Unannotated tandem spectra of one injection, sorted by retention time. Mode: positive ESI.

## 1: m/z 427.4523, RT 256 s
**> 30 %** 233.1515, 425.2142, 425.2474
**5–30 %** 79.0247, 99.0110, 238.7980, 267.0685, 281.9020, 409.2196, 413.1228

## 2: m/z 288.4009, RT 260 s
**> 30 %** 109.0795, 160.9926, 167.0703, 195.0695, 213.1101, 222.2189, 252.2295, 259.0913, 270.2426
**5–30 %** 221.0281

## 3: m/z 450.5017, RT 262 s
**> 30 %** 125.0962, 228.1299, 245.1373, 397.2177, 415.2310, 416.2315
**5–30 %** 191.1432, 193.0627, 227.1288, 336.2251

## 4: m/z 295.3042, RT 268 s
**> 30 %** 107.0437, 127.1015, 151.1447, 160.1321, 162.0695, 239.1610, 259.1643, 287.1379, 293.1723, 293.2493

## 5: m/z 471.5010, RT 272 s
**> 30 %** 102.0694, 140.0706, 177.1104, 235.8095, 321.8164, 356.2336, 378.6819, 395.4438, 445.1611, 468.2458

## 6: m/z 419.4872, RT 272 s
**> 30 %** 173.1030, 203.0981, 241.0879, 249.1846, 387.2383, 399.2307, 401.2493, 411.8980, 414.1910, 417.2206

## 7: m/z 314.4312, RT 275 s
**> 30 %** 123.0779, 130.0706, 139.1114, 165.0748, 172.0757, 195.1439, 197.0582, 260.2416, 278.2427, 279.2621

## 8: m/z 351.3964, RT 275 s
**> 30 %** 110.0683, 155.9500, 189.0575, 230.2236, 287.1309, 297.1361, 334.2055, 335.1192, 349.1988, 349.2304

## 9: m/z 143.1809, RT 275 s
**> 30 %** 103.9576, 112.9595, 122.0162, 125.0952, 131.9633, 141.1323

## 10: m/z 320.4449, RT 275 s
**> 30 %** 149.1016, 241.1590, 248.0927, 266.2450, 277.2009, 284.2755, 301.2249, 302.2643
**5–30 %** 304.2612, 305.1747

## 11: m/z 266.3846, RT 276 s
**> 30 %** 107.0684, 120.0788, 121.1036, 136.0773, 177.1290, 193.0676, 194.1363, 234.2323, 238.2233, 251.1674

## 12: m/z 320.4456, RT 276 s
**> 30 %** 238.2233, 265.1501, 274.2077, 276.1452, 278.1062, 302.2691, 303.2751, 310.6812, 313.1235, 318.2386

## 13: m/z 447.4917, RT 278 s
**> 30 %** 114.1002, 273.1346, 333.2206, 351.2116, 355.1455, 356.2075, 367.1909, 372.6580, 429.2394, 445.2296

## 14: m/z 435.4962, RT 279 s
**> 30 %** 139.0105, 177.1051, 203.0725, 221.1330, 305.1851, 334.2055, 382.2370, 399.2435, 433.2112, 433.2557

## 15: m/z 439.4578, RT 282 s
**> 30 %** 107.0868, 109.0477, 190.1231, 297.1736, 335.1663, 346.0728, 404.2205, 423.2949, 437.2491, 437.2789

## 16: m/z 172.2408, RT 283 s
**> 30 %** 113.9402, 114.0889, 126.0240, 151.9522, 155.1550

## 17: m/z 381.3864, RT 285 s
**> 30 %** 121.0615, 149.0961, 169.0062, 181.0639, 287.1534, 317.1787, 336.1496, 353.2192, 379.1639, 379.2010

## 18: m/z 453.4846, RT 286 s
**> 30 %** 210.1593, 223.1649, 227.1481, 265.1333, 298.1585, 332.1165, 361.1734, 399.2069, 433.2722, 451.2489

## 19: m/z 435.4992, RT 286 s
**> 30 %** 138.0524, 166.0576, 223.0995, 231.0511, 293.1667, 390.8309, 399.2330, 419.2471, 420.2010, 433.2483

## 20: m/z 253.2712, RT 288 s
**> 30 %** 131.0024, 139.1111, 155.0984, 181.1203, 186.1002, 251.1360, 251.1666

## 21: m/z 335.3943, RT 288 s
**> 30 %** 175.0425, 209.1594, 211.0977, 223.8490, 271.2133, 292.2711, 293.1665, 328.9473, 333.1618, 333.1992

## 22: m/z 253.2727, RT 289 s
**> 30 %** 98.9770, 176.8134, 190.9549, 204.0797, 205.0787, 206.1172, 209.1190, 215.1469, 219.2111, 233.1395

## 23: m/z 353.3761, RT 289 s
**> 30 %** 123.0422, 125.0945, 176.0865, 227.0607, 271.1150, 295.1697, 328.9255, 334.2481, 336.9200, 351.2119

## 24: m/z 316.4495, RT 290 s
**> 30 %** 280.2007, 280.2606
**5–30 %** 154.0767, 250.2499, 268.2625, 275.1306, 277.0844, 279.2005, 282.1652, 286.1298

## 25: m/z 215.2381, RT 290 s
**> 30 %** 90.0390, 105.0742, 149.0162, 173.0816, 173.1131, 174.9505, 174.9847, 202.1176, 213.1313, 213.1476

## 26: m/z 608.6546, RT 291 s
**> 30 %** 101.1065, 123.0754, 171.1376, 181.0455, 531.6481, 595.8562, 605.3511, 605.8550, 606.3633, 606.8621

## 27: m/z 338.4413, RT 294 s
**> 30 %** 116.0658, 137.1352, 195.0713, 222.1199, 237.1368, 263.0058, 279.1884, 287.2316, 289.1096, 319.2332

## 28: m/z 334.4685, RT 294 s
**> 30 %** 143.0819, 146.9950, 174.1094, 201.0527, 235.8700, 280.2667, 298.2722, 305.2090, 316.2844, 332.3089

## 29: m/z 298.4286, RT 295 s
**> 30 %** 203.1149, 280.2581
**5–30 %** 137.1050, 147.0771, 205.0877, 209.0677, 229.0504, 245.2299, 279.2300, 281.2671

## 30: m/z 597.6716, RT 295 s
**> 30 %** 135.1225, 149.0601, 155.0962, 171.1374, 337.3044, 583.3096, 594.3612, 595.3391
**5–30 %** 125.0569, 251.1324

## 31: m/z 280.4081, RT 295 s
**> 30 %** 95.0855, 98.9851, 107.0868, 131.0892, 165.0977, 205.1190, 228.0847, 245.0461, 248.1332, 278.1793

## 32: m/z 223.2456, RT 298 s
**> 30 %** 123.0799, 131.0025, 144.9851, 162.9290, 186.0570, 187.0952, 189.1667, 200.9737, 205.0420, 221.0773

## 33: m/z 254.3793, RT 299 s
**> 30 %** 97.1036, 147.9472, 195.1105, 213.1268, 219.2088, 222.1113, 235.0032, 235.0947, 235.2045, 252.7781

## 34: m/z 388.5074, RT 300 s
**> 30 %** 133.0994, 134.1137, 300.1276, 312.2260, 320.1476, 327.1713, 347.1547, 355.2352, 373.1956, 378.7360

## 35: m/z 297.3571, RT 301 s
**> 30 %** 98.9160, 99.0407, 109.0998, 119.1192, 120.0897, 125.1011, 153.1646, 211.1013, 239.2409, 261.2221

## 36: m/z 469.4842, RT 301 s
**> 30 %** 119.0845, 154.1191, 158.0993, 163.8577, 269.1407, 349.1674, 377.0692, 387.1782, 414.1304, 467.2574

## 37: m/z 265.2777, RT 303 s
**> 30 %** 109.0269, 109.0996, 166.0425, 174.0807, 175.0455, 185.1030, 221.1988, 263.0770, 263.1287, 263.1674

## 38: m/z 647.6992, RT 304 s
**> 30 %** 297.1292, 304.2835, 305.2790, 367.0860, 382.2993, 398.2343, 442.2402, 446.2370, 595.4107, 599.3305

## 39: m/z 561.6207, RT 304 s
**> 30 %** 268.1588, 304.2870, 356.2148, 371.1497, 385.1407, 435.2964, 521.1129, 525.3026, 526.3130, 559.3286

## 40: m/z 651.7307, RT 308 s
**> 30 %** 178.9772, 193.0541, 210.1601, 231.0550, 333.2102, 335.1827, 367.1782, 649.2322, 649.3837, 650.0336

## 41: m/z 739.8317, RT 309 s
**> 30 %** 125.0149, 133.9964, 159.1068, 184.0706, 257.1917, 299.1429, 311.2007, 703.4318, 719.3718, 737.3679

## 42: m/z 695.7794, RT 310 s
**> 30 %** 275.1477, 303.1761, 327.1862, 427.2638, 450.2776, 509.3056, 518.2829, 618.4304, 693.4037, 693.4434

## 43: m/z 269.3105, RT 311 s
**> 30 %** 161.1334, 162.0693, 172.1357, 177.1236, 221.0214, 229.2102, 239.1454, 240.1156, 244.0941, 267.1521

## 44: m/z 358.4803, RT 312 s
**> 30 %** 120.0657, 199.0520, 244.9561, 271.0667, 292.1258, 295.1945, 299.2391, 313.1728, 341.2888, 356.2450

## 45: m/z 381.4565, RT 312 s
**> 30 %** 113.8601, 123.0757, 211.1533, 238.1649, 261.1830, 267.1595, 361.2915, 363.2534, 376.1925, 379.2424

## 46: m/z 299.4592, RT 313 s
**> 30 %** 172.0052, 200.1400, 253.1453, 258.1370, 280.2594, 281.2593, 282.2840, 283.2744
**5–30 %** 169.0147, 239.1639

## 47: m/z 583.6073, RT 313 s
**> 30 %** 135.0440, 185.1302, 335.2163, 411.2240, 415.2162, 444.2135, 465.2281, 513.3476, 581.3069, 581.3638

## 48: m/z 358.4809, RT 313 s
**> 30 %** 179.1822, 218.9147, 225.1647, 277.2131, 316.0602, 331.9146, 342.9270, 347.0701, 356.2040, 356.6924

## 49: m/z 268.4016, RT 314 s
**> 30 %** 111.0245, 111.1147, 139.9860, 149.8900, 209.1114, 209.1545, 221.1549, 237.1376, 238.2504, 250.2610

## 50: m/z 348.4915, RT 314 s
**> 30 %** 109.0292, 151.1032, 199.0382, 216.0039, 256.9876, 301.1512, 307.1353, 318.6584, 331.1864, 346.3143

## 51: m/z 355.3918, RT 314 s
**> 30 %** 95.0831, 181.1077, 181.8019, 238.9888, 251.8651, 313.1520, 317.2073, 339.2817, 353.1873, 353.2249

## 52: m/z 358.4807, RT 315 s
**> 30 %** 133.0699, 161.0984, 195.1415, 242.1090, 255.0742, 258.1054, 294.1158, 299.2123, 340.2756, 343.3252

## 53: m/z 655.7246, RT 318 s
**> 30 %** 125.0964, 227.1224, 290.2040, 415.1068, 437.1913, 453.2471, 565.3003, 642.3694, 652.3124, 653.3338

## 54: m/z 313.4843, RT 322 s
**> 30 %** 131.0827, 135.0072, 135.0812, 230.1002, 243.2062, 268.2596, 279.2442, 284.1485, 293.2087, 295.1848

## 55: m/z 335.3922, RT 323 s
**> 30 %** 107.0684, 165.0212, 223.0645, 277.1349, 291.1812, 293.1266, 306.1595, 316.2368, 333.1460, 333.2075

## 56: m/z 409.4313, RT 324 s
**> 30 %** 110.0684, 211.1389, 232.1904, 275.1972, 283.0056, 315.2504, 346.0919, 375.3055, 398.2148, 407.2744

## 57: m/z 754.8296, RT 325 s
**> 30 %** 199.1671, 308.2922, 320.0836, 452.1703, 574.8250, 688.3856, 737.4207, 751.4158, 751.9382, 752.4573

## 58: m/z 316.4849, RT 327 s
**> 30 %** 281.2138, 299.7898, 301.2152
**5–30 %** 131.0026, 155.1780, 158.9660, 191.1809, 203.8699, 314.2580, 314.3274

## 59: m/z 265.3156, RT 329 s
**> 30 %** 78.0125, 121.9501, 173.0190, 179.1071, 184.9540, 220.1051, 244.9931, 246.1249, 246.1874, 255.1434

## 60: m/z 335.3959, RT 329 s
**> 30 %** 113.8578, 142.0366, 164.8369, 175.1139, 177.0016, 223.0344, 261.0605, 292.1866, 302.1473, 333.1962

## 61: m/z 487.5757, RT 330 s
**> 30 %** 171.1163, 173.0753, 192.0043, 240.1370, 267.1396, 370.1572, 398.2418, 426.0627, 427.0202, 485.3160

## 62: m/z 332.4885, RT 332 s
**> 30 %** 149.0584, 296.2923, 314.3052, 315.3051
**5–30 %** 221.0269, 251.1290, 255.0923, 267.2662, 297.2976, 316.3280

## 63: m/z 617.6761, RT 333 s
**> 30 %** 282.2779, 283.2808, 300.2854, 301.2946
**5–30 %** 247.1184, 337.0992, 412.2325, 430.1836, 581.3276, 615.3739

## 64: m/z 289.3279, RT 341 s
**> 30 %** 96.9719, 135.0781, 142.1239, 144.0996, 145.0567, 158.1186, 287.0691, 287.1432, 287.1905
**5–30 %** 217.2063

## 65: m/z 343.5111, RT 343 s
**> 30 %** 282.2774
**5–30 %** 224.1405, 255.2303, 280.1761, 283.2774, 306.3076, 314.6661, 316.1645, 326.3050, 341.2243

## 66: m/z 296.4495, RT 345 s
**> 30 %** 131.0841, 141.1317, 144.1258, 145.0997, 168.1070, 193.0611, 241.1977, 261.2235, 275.1461, 294.2124

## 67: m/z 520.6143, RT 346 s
**> 30 %** 104.1058, 104.1255, 184.0692, 184.1072, 197.8204, 269.1913, 485.9315, 502.3289, 517.2993, 518.3103

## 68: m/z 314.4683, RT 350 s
**> 30 %** 296.2924
**5–30 %** 82.9165, 109.1035, 157.1020, 187.1149, 245.1482, 266.2851, 295.1490, 296.2430, 297.2980

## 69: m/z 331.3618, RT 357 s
**> 30 %** 121.1007, 153.0947, 171.1337, 237.2209, 255.2318, 272.2195, 289.1517, 290.1549, 304.2213, 329.1788

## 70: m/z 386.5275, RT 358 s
**> 30 %** 164.1140, 177.0220, 211.0855, 266.1117, 267.8804, 293.2202, 324.1139, 352.3290, 384.2159, 384.7014

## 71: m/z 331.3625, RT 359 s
**> 30 %** 131.1000, 173.1020, 187.0972, 253.2111, 265.2101, 285.7318, 293.2100, 303.1638, 313.1832, 329.1821

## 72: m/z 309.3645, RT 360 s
**> 30 %** 94.0993, 150.1224, 193.1194, 201.0942, 251.0682, 253.0616, 255.1741, 291.1954, 307.1009, 307.1503

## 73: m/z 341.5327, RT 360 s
**> 30 %** 106.0481, 155.1029, 250.1799, 268.1085
**5–30 %** 255.2408, 296.2914, 298.2744, 303.0287, 323.2584, 325.2326

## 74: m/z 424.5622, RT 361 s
**> 30 %** 105.0697, 130.0472, 217.1356, 253.2156, 296.2263, 305.2425, 355.1433, 356.1937, 357.1448, 365.2678

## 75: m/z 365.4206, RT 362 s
**> 30 %** 115.9561, 133.0895, 181.0421, 244.7646, 251.1059, 267.1579, 287.2372, 325.1398, 363.2186, 363.2491

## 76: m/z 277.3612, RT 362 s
**> 30 %** 121.0995, 124.1191, 135.1136, 149.1323, 161.1275, 163.1061, 163.1464, 181.1198, 221.1503, 233.0538

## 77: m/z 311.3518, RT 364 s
**> 30 %** 136.0440, 146.0984, 171.0062, 183.0450, 226.0598, 230.1921, 274.8754, 278.2241, 290.1651, 296.2914

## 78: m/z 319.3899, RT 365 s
**> 30 %** 84.0510, 114.9963, 119.0927, 132.0635, 190.1172, 234.9934, 246.0183, 263.1667, 301.2343, 317.2056

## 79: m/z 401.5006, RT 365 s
**> 30 %** 118.0808, 133.0784, 231.1385, 296.2919, 297.2932, 339.2652, 341.2656, 399.2423, 399.3062, 399.3529

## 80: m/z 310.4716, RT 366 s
**> 30 %** 109.0664, 131.8694, 147.0988, 183.1104, 247.1593, 251.1481, 254.0893, 264.2013, 267.1689, 280.2935

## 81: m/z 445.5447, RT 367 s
**> 30 %** 218.9760, 222.1053, 236.9838, 314.1450, 365.1135, 371.1877, 371.2989, 381.2609, 413.2151, 443.2698

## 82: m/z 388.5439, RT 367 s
**> 30 %** 114.8451, 118.0854, 132.1003, 143.0867, 210.2634, 283.2635, 337.1764, 372.6920, 386.2772, 386.3272

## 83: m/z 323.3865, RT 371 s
**> 30 %** 91.0520, 114.0957, 159.0637, 164.1173, 230.0874, 239.1266, 261.0957, 273.6967, 305.0179, 321.2322

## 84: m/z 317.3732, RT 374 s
**> 30 %** 157.1274, 166.9668, 193.0895, 233.1400, 271.1385, 274.1316, 279.2320, 283.2259, 297.6884, 315.2574

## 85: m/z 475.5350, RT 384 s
**> 30 %** 115.9631, 227.1970, 232.1265, 382.2207, 437.1820, 452.1749, 454.3863, 472.2932, 473.2764, 473.3454

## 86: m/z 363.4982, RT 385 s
**> 30 %** 109.0312, 125.1284, 133.1042, 151.0964, 169.1881, 195.1238, 218.1615, 320.2302, 344.1696, 361.2841

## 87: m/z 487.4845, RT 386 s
**> 30 %** 142.9360, 165.8348, 209.0648, 319.2262, 339.1596, 383.2709, 399.8835, 410.2999, 485.2741, 485.3196

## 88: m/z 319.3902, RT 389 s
**> 30 %** 160.1371, 203.1432, 233.1581, 261.0411, 261.2083, 297.2318, 301.1797, 302.2130, 317.1498, 317.2039

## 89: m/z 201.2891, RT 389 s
**> 30 %** 103.0708, 109.1017, 117.9168, 130.0070, 153.9583, 159.9685, 161.0954, 179.1098, 180.0938, 187.1307

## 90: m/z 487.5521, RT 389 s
**> 30 %** 407.3350, 485.2881
**5–30 %** 133.0850, 177.1105, 221.1377, 239.1470, 257.2478, 301.2686, 408.3407, 485.7925

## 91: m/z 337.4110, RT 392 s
**> 30 %** 126.0620, 135.1127, 137.0601, 137.0951, 142.9362, 189.1331, 298.2332, 331.1878, 335.2223, 335.2632

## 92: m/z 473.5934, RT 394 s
**> 30 %** 177.1280, 299.1789, 318.2124, 353.2111, 401.3275, 441.2885, 461.9309, 471.2878, 471.3687, 471.6509

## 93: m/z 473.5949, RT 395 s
**> 30 %** 112.0092, 155.1375, 177.1147, 231.1379, 295.2338, 313.2236, 321.1973, 368.6906, 390.2671, 453.3281

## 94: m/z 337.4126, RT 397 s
**> 30 %** 99.9730, 154.9914, 169.0163, 245.0948, 253.1534, 277.0702, 281.1558, 293.2645, 311.1811, 335.1823

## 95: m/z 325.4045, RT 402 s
**> 30 %** 133.1010, 185.9829, 193.2102, 216.1837, 247.2520, 253.1438, 284.3174, 285.1636, 306.2549, 323.2465

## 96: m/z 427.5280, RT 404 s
**> 30 %** 311.2931
**5–30 %** 120.0278, 139.1082, 298.1984, 311.3398, 312.2956, 324.3203, 329.2020, 385.1835, 425.2982

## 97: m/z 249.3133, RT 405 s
**> 30 %** 91.0612, 209.0751, 215.1840, 233.1841
**5–30 %** 174.2162

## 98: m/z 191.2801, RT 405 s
**> 30 %** 100.9900, 107.0841, 121.1071, 121.9692, 128.9850, 143.0026, 147.9874

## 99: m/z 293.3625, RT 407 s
**> 30 %** 129.1160, 142.1211, 149.0243, 150.0398, 153.0920, 160.1347, 237.1630, 250.9889, 253.2225, 277.2121

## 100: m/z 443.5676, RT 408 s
**> 30 %** 95.1015, 210.1116, 278.1267, 307.3168, 309.2838, 357.1961, 409.2533, 411.7245, 441.2669, 441.3787

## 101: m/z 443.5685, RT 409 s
**> 30 %** 111.0821, 147.1194, 149.0978, 154.0213, 217.0557, 223.1337, 267.1733, 375.2132, 431.3823, 441.7544

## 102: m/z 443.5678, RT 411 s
**> 30 %** 187.1432, 195.1732, 203.0853, 215.1812, 232.1340, 288.2393, 407.3686, 423.2474, 441.2774, 441.3297

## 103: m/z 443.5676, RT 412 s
**> 30 %** 135.0409, 147.1006, 199.9024, 210.1095, 241.1421, 348.7451, 351.2425, 428.3803, 436.9644, 441.3768

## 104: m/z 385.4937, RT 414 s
**> 30 %** 383.1804
**5–30 %** 78.0860, 163.1190, 207.0320, 233.7379, 268.1217, 297.1072, 339.1840, 342.2160, 383.2434

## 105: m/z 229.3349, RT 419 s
**> 30 %** 100.9326, 111.0829, 124.9901, 157.0648, 160.0690, 191.0734, 195.0657, 227.1239, 227.1689, 227.1959

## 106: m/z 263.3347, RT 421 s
**> 30 %** 129.1112, 197.1669, 261.1262
**5–30 %** 129.9888, 139.0057, 187.9182, 223.1028, 234.1284, 257.1593, 261.1765

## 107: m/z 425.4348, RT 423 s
**> 30 %** 423.2635, 423.7691
**5–30 %** 139.0267, 139.0596, 188.1336, 195.1158, 297.1871, 365.2311, 369.1432, 371.2143

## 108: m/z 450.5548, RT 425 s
**> 30 %** 178.0164, 265.1521, 267.0965, 275.2288, 291.2782, 320.2249, 332.1846, 409.2795, 415.3198, 428.3356

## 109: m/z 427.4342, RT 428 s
**> 30 %** 76.0025, 132.0632, 142.9338, 273.1232, 329.2136, 330.1385, 347.3169, 359.2162, 367.7173, 425.2820

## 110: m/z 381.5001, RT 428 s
**> 30 %** 107.0706, 154.8726, 187.0285, 230.9778, 257.1774, 297.2066, 298.2538, 303.2860, 317.1698, 379.2687

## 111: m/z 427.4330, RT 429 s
**> 30 %** 142.9372, 204.1447, 257.1231, 263.1339, 279.1874, 325.3224, 385.2091, 406.2375, 425.2879, 425.3753

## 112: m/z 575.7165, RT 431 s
**> 30 %** 267.1579, 495.3708, 496.3790
**5–30 %** 268.1603, 285.1731, 315.2343, 321.1761, 333.1652, 444.2948, 497.3752

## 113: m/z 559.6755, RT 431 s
**> 30 %** 117.0773, 156.1927, 175.1173, 273.1767, 277.2193, 303.1569, 427.2130, 443.1631, 517.3694, 557.4897

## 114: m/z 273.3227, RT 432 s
**> 30 %** 99.0817, 212.2059, 229.2137, 230.2185, 231.2245
**5–30 %** 110.1052, 117.0901, 195.1762, 248.2397, 271.0815

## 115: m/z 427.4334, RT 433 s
**> 30 %** 161.0972, 176.0201, 197.0208, 235.1636, 271.0225, 381.2708, 385.1516, 386.1546, 392.2272, 406.3055

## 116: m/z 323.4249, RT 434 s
**> 30 %** 96.9013, 97.9698, 253.0996, 267.1581, 272.1113, 285.2813, 304.2805, 305.1036, 318.2303, 321.2118

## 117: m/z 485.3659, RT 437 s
**> 30 %** 112.0895, 115.0689, 118.9407, 245.1421, 303.6843, 304.1734, 347.3725, 348.1220, 417.3340, 420.2781

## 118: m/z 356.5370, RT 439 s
**> 30 %** 338.3414
**5–30 %** 105.0723, 226.2105, 232.1446, 263.2449, 295.2730, 321.3145, 331.3088, 339.3404, 340.3628

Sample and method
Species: Homo sapiens
Acquired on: maXis
Study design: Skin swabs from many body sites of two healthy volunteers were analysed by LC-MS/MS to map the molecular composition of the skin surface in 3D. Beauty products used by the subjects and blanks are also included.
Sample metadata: clinical group: healthy; extract: ethanol-water (1:1); material: skin swab; method: electrospray ionization (positive), C18 reverse phase, maXis Impact
Project: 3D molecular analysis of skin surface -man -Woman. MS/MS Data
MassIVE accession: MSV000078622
